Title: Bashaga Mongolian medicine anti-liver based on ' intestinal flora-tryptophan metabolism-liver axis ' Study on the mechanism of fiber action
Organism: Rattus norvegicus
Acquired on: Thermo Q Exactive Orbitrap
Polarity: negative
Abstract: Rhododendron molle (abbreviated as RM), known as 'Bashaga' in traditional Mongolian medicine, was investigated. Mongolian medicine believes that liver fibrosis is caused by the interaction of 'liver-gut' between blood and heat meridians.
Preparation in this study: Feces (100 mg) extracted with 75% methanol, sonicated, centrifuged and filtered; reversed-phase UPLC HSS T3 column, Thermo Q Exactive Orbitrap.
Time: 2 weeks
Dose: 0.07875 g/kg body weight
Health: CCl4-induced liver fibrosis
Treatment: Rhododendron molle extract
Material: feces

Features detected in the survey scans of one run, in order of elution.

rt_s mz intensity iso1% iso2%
705 253.7937 1.3e5 - -
705 286.8835 1.2e5 - -
705 202.9281 1.1e5 - -
705 310.8416 1.1e5 - -
705 268.7789 1.0e5 - -
705 217.8533 9.7e4 - -
705 463.2887 8.8e4 - -
705 270.7782 8.6e4 - -
705 367.9181 8.2e4 - -
705 158.9381 6.7e4 - -
705 523.3096 2.9e4 - -
707 482.3486 5.1e5 31 -
707 146.9207 3.0e5 - -
707 310.1775 2.6e5 - -
707 133.9224 2.5e5 - -
707 163.9109 1.7e5 - -
707 232.8250 9.5e4 - -
707 449.2939 7.7e4 - -
709 102.9306 3.2e5 - -
709 115.9154 3.2e5 - -
709 115.9227 3.1e5 - -
709 394.1512 2.0e5 - -
709 321.2103 1.9e5 - -
709 115.8862 1.6e5 - -
709 115.9250 1.6e5 - -
709 363.2210 1.5e5 - -
709 574.4530 1.2e5 - -
709 146.9265 1.2e5 - -
709 499.3636 1.2e5 - -
709 178.8391 8.6e4 - -
709 455.3527 8.4e4 - -
709 102.9365 7.9e4 - -
709 599.2881 7.7e4 - -
709 762.5335 7.7e4 - -
709 483.2777 7.4e4 - -
709 713.6045 6.4e4 - -
709 483.2418 3.6e4 - -
709 178.8144 3.5e4 - -
711 467.2832 4.2e5 - -
711 118.9256 3.7e5 - -
